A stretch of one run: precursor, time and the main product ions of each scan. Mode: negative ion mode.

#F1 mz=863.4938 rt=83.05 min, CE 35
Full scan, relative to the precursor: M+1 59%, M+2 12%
297.0193,2015
521.4584,4768
545.6830,2068
591.0002,1923
641.7115,3130
657.6137,2064
669.3589,4019
679.8301,4331
682.2396,2703
718.0851,10000
795.1371,8057
828.8029,8579
844.5682,4202
845.9886,6694

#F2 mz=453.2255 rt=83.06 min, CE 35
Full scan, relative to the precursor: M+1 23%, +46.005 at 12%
144.9477,5410
162.9962,1531
255.2902,627
277.1950,286
287.2636,296
289.1678,2499
305.2130,351
307.2259,4421
333.1996,1553
365.3309,394
391.4656,254
407.2518,481
409.3035,10000
435.4093,367

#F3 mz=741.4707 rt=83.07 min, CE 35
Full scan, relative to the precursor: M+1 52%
253.2303,284
277.3011,1365
280.3473,473
283.2982,231
413.2448,228
445.5299,202
483.4635,649
505.2409,10000
671.4838,205
723.2118,429

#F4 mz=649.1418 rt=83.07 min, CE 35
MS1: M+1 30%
313.1189,258
339.1870,273
391.1890,461
407.3297,318
425.2297,424
447.3318,253
568.2092,575
603.3729,228
605.1622,10000
616.0135,278
630.4868,390
631.5068,658

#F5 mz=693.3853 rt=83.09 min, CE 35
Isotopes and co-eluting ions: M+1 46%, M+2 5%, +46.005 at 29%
211.1290,530
225.1550,4680
227.2200,221
249.2877,1429
253.0842,457
439.4475,833
443.2086,2484
447.0441,260
457.5076,278
461.2470,10000
649.3439,441
657.3434,244
675.4698,1615

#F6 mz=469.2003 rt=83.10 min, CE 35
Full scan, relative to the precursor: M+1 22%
145.0521,2581
163.0571,1436
201.0627,315
303.2091,304
305.3304,869
321.3772,450
323.1942,3064
349.1624,497
379.3837,310
381.3186,320
423.3018,317
425.2610,10000
450.4549,1002
451.2832,1059

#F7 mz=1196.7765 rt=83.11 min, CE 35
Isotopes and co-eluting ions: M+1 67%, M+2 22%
917.4644,10000
962.1788,2822
984.5349,2590
1065.1758,4355

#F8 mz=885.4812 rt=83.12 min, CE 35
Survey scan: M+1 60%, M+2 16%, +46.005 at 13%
307.2833,403
453.3018,10000

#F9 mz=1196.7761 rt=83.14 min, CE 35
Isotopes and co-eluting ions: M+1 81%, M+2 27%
482.9606,3794
506.5753,3477
1006.2058,10000
1062.5457,5806
1075.5367,2617
1078.6942,2069
1094.0680,4814

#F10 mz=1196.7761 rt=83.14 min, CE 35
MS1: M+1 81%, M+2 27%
764.6263,3914
887.4742,5815
996.4354,10000
1068.5167,6768

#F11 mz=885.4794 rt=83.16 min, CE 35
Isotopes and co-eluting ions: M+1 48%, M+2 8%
409.4572,270
453.2330,10000

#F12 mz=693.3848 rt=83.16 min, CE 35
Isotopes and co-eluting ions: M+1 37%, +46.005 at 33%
207.2170,1118
225.0309,5693
232.8742,233
245.0322,247
249.1645,1154
253.0802,634
443.2717,6113
447.2109,444
457.4839,478
461.1547,10000
614.0544,464
649.4715,813
674.6641,428
675.4027,5181

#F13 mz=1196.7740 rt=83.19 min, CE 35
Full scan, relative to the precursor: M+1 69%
743.6970,7471
1020.5242,7002
1157.8611,10000
1161.6941,7700

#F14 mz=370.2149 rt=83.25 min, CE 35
149.0829,1337
202.0832,1935
203.1932,1002
205.1254,1094
227.1303,2642
228.1314,5728
229.1355,967
255.0856,1395
313.3699,760
326.3088,834
342.3572,3379
351.2997,2749
352.2998,10000
355.4237,1321

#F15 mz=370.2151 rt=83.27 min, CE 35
149.0310,1107
202.1651,1010
205.1053,1935
216.1478,674
219.1278,1174
220.2496,972
226.2798,875
227.2005,921
228.1305,3909
229.0872,794
342.2651,2207
351.4071,2764
352.3476,10000
355.1674,891

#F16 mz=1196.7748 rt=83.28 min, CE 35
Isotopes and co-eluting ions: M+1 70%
466.2859,2585
486.4188,2886
742.1702,2593
765.1158,10000
827.8614,3989
1069.9242,5840
1096.3657,2031
1124.3501,2333
1153.9272,4409
1179.1979,7754
1180.6858,5259

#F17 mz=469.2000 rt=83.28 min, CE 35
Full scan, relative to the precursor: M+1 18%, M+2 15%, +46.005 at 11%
145.0121,2205
163.0315,1293
200.9844,402
267.3109,356
305.3006,533
321.3021,524
323.2321,2795
349.3690,627
407.2136,403
409.3047,354
425.3210,10000
426.2738,378
427.2672,436
451.2340,1995

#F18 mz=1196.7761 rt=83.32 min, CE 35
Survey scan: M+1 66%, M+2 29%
497.1218,3342
1129.2607,7583
1154.8748,10000

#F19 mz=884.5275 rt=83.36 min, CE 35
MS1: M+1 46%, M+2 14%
375.3600,2654
397.3628,4211
601.0815,2656
607.3841,4600
611.0167,2654
623.6204,2815
649.2944,4590
697.6412,2815
740.0775,4907
774.7272,3630
800.5129,3254
816.6614,5332
823.7454,5029
866.7559,10000

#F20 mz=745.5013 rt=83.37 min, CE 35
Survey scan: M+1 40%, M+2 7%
256.3130,3977
279.3050,10000
415.3807,2465
416.3136,879
489.5382,1740
507.4117,2430
508.2602,937
509.1996,2181
510.4642,2732
649.4139,944
682.1032,3726
701.5224,891
710.8373,869
728.2467,904

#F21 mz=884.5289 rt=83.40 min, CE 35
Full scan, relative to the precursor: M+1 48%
298.2223,4421
431.2238,5576
531.1454,5327
576.3373,5669
614.3930,7598
623.9908,4995
758.4451,5352
791.0964,3496
794.3006,3481
803.5225,10000
820.5980,6519
827.8189,5352
851.7557,5239
867.1411,6436

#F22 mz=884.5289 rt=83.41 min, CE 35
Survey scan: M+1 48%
359.1564,270
453.3458,10000
487.3157,287
565.2672,545
579.4532,662
599.6859,362
607.5312,237
713.9426,320
740.0746,485
749.7100,661
774.8464,271
817.4420,570
849.4776,271
867.2021,702

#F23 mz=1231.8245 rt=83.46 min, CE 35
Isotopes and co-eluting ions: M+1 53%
452.5019,10000
672.1450,2893
1129.4015,2112
1151.6614,4990
1170.3132,2445
1184.8236,5737

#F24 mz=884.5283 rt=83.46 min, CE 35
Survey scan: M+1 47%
353.3268,641
453.3403,10000
565.3851,1313
573.5458,920
621.5114,992
710.0413,919
739.9700,3418
751.7349,895
777.8237,714
817.5283,851
819.7273,991
820.8400,2808
825.3619,921
867.3232,2478

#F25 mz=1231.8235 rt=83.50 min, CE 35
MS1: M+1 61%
452.4636,10000
563.3925,1122
740.1784,814
1095.5050,1223
1097.5098,1169
1186.9158,2969

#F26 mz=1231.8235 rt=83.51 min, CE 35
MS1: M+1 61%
452.1866,10000
453.0922,1902
620.7466,819
649.8174,924
743.1360,1494
779.3041,1108
844.8092,1997
901.6719,2301
1188.1895,2340

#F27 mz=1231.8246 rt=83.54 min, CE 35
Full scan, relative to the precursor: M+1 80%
452.4066,10000
453.3543,6079
562.9821,4707
1080.5057,3723
1114.6511,2234
1115.8921,1914
1173.8748,1978
1188.4966,1593
1214.5238,3206

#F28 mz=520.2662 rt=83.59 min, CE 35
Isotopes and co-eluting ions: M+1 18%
452.3732,10000
474.1516,248
501.3972,321
502.2462,293
503.3688,242

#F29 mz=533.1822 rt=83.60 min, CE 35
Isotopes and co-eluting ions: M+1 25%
177.9539,1542
193.0892,10000
282.7938,1018
339.1270,1562
341.1861,4778
430.7349,1226
449.5441,986
455.2602,912
489.5475,3240
491.4210,5410
496.6877,1542
498.7430,1294
515.3535,1642
517.5035,1935

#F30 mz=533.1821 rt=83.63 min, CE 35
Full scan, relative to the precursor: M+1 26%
193.0902,10000
269.1194,567
313.1356,1179
339.2378,3110
341.1348,1566
415.4598,894
432.7623,658
487.3271,1018
489.3458,1348
491.3554,2330
496.8539,664
503.8795,1150
514.4055,1866
517.5463,1489

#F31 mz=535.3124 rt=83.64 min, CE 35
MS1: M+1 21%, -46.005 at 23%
193.0453,268
300.2486,664
341.3704,407
400.1330,478
419.3521,266
489.1386,10000
491.1390,512
517.2485,2288

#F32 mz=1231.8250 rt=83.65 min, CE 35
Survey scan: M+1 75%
452.5364,10000
453.5448,2275
454.2856,3657
742.6125,2998
757.4962,2927
1175.1844,1642
1194.8683,2715
1215.2510,5542

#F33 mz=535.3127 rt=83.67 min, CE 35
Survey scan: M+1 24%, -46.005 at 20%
194.0322,325
195.0251,218
253.2725,5015
300.3397,386
403.4847,261
473.4434,356
488.5427,1782
489.2104,10000
491.3528,555
517.4321,767
519.4730,269

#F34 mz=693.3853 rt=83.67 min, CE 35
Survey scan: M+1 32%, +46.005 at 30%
207.2481,643
225.2243,4114
249.2800,501
252.9873,413
291.2406,846
412.7979,363
443.2618,5234
457.4243,533
461.2811,10000
527.3155,350
632.1345,759
649.1511,359
661.1739,305
675.4612,1685

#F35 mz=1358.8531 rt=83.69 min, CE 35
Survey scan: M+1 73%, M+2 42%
1358.1073,10000

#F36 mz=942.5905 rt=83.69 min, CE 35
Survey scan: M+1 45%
510.4313,2427
550.3870,5977
575.2656,2944
624.9776,4355
682.0683,10000
764.4212,7603
773.9103,3459
899.0848,5225
902.8782,2839
905.7277,7324
924.7878,8501

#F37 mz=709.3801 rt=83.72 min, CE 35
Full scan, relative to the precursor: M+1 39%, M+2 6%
249.3049,2854
253.2352,1407
277.3374,1174
279.2997,3472
280.3167,1558
315.0948,527
429.4450,460
447.2537,488
459.1570,4060
477.2280,10000
547.4887,694
565.3807,603
690.7879,957
691.4973,2698

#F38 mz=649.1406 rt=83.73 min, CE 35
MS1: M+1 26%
212.9294,349
326.0889,558
383.1490,282
395.1967,338
433.2330,291
450.9966,575
557.5806,452
584.0595,372
602.7616,438
603.3885,589
605.1395,10000
628.8964,745
630.4566,1230
631.7928,1157

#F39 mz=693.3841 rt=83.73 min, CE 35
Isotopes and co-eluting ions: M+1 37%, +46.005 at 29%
207.1601,667
225.0486,5840
249.2561,1031
253.2308,544
267.2716,333
443.2407,5146
445.2573,335
461.2472,10000
471.1959,296
504.9738,393
581.3438,521
607.2944,409
674.7407,312
675.4011,1700

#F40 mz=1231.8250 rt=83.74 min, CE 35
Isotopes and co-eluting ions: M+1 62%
655.1837,7544
1019.6315,4709
1048.1274,10000
1057.2013,4143

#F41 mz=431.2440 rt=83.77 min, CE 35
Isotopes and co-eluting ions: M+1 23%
144.9413,10000
163.0343,445
285.3044,778
413.3970,201

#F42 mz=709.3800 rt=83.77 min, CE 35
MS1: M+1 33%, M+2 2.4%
223.1148,709
241.2389,814
249.2373,3315
253.1304,444
277.1497,1069
279.3018,5171
280.2240,1217
447.4207,539
459.2636,2654
477.2688,10000
547.2986,958
665.4214,616
690.5782,542
691.3727,2288

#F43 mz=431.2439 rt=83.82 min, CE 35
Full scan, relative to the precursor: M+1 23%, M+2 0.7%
144.9596,10000
162.9742,461
285.2264,850
413.2706,275

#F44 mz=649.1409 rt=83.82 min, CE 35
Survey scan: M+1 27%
411.2585,225
433.0461,235
476.7460,596
481.3719,404
486.2292,299
549.3986,239
594.3565,1270
601.1083,245
602.7358,719
605.1586,10000
619.5128,209
630.3521,1456
631.0078,1289
631.6448,673

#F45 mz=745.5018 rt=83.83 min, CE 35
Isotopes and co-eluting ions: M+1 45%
255.2250,6055
256.2519,5176
279.2752,10000
280.3481,4031
415.1345,3645
416.3752,1192
483.2980,1304
489.3909,1469
507.2750,2343
509.4267,2455
682.0869,2561
686.7130,842
700.2006,934
727.7411,735

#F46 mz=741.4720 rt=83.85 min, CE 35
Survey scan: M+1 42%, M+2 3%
277.2068,2234
279.1639,782
413.2632,384
483.4317,637
505.3550,10000
723.1616,211

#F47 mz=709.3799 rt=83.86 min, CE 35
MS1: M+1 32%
241.1344,832
249.2088,3748
250.1631,781
253.1485,1672
280.3024,1234
281.2814,652
447.3674,1117
459.2613,2058
460.2621,1048
477.2150,10000
478.2274,3586
564.5367,790
691.4608,3318
692.2499,3730

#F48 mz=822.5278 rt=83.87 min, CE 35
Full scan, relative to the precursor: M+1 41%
612.1412,258
762.3885,10000
786.6238,367
803.6483,424
804.8010,346

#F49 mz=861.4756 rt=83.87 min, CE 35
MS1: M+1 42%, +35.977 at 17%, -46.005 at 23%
260.2341,4150
277.2333,1063
303.1362,1589
321.2745,9546
474.5105,221
496.4612,254
501.3929,233
583.3172,1118
695.9642,239
802.8046,573
815.1292,601
815.7776,1119
817.1343,389
843.4075,10000

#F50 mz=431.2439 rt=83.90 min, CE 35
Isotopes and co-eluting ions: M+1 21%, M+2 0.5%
144.9744,10000
146.0095,972
163.0952,440
285.3006,648

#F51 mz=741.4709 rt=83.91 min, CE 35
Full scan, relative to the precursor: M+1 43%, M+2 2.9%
277.3093,1461
279.3250,478
280.3445,504
283.3346,204
413.2942,212
483.2978,333
505.3612,10000

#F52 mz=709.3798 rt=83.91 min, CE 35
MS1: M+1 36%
223.0865,786
241.1531,1282
249.2883,5527
250.1074,682
253.2214,1284
279.2967,5889
429.3752,1279
447.1663,1941
459.2181,5708
460.2858,673
477.2962,10000
478.3647,4126
691.4514,5464
692.4364,2074

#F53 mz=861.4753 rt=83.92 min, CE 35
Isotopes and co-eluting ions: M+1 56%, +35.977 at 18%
260.1631,3132
277.3033,1533
303.3361,940
321.1710,10000
329.0879,313
347.2963,467
364.1567,344
473.1306,326
567.4188,221
583.4409,721
697.4324,262
817.2228,252
843.4798,8716
844.3666,511

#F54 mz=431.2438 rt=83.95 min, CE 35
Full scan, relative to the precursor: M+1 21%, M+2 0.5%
145.0027,10000
145.9777,862
163.0090,401
285.2303,671
413.3220,236

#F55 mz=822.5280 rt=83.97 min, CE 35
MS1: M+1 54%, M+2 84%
762.4586,10000
778.8549,269
786.6909,485

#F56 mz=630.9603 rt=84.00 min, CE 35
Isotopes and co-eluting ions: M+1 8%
199.1086,3420
268.9766,2605
280.1586,3921
281.0310,10000
331.0066,4390
369.2385,1345
381.0879,7690
415.3753,1672
431.1265,1803
447.3539,1842
563.4006,4021
585.1260,3635
612.7106,1443
613.4056,4102

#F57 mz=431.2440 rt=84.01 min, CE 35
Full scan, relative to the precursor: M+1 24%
144.9858,10000
146.0692,6772
147.0861,1732
153.1240,489
163.0996,222
164.0398,290
286.2838,800
287.2766,513
387.2214,1326
388.7820,208
415.3279,753

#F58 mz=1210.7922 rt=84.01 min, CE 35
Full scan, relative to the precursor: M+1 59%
764.1462,10000
764.8226,2524
1064.4259,2200
1111.7075,3972
1164.2177,5049

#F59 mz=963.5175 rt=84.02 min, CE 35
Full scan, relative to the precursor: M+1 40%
305.2970,3196
693.8754,1721
747.8428,554
771.2060,2235
813.4098,853
817.6513,10000
819.8661,702
831.5016,802
833.3354,1893
871.5612,852
905.5992,3164
931.5688,1225
942.8191,1748
945.6824,1525

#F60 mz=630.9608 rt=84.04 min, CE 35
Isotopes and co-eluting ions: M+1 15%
199.1491,4456
269.1567,4189
280.1153,4202
280.9955,8809
331.0616,10000
350.0894,2354
367.2414,1791
381.1160,7773
447.5332,2927
448.2148,2360
480.5768,3206
526.1559,1929
563.2068,7900
613.2441,3250

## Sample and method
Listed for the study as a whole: Petroselinum crispum, blank sample
MS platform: LTQ-FT (Thermo Fisher Scientific)
Sample: treatment: greenhouse grown, 34S labeled; cultivar: Paramount; tissue: shoot; organism: Petroselinum crispum
Project: LC-MS analysis of parsley
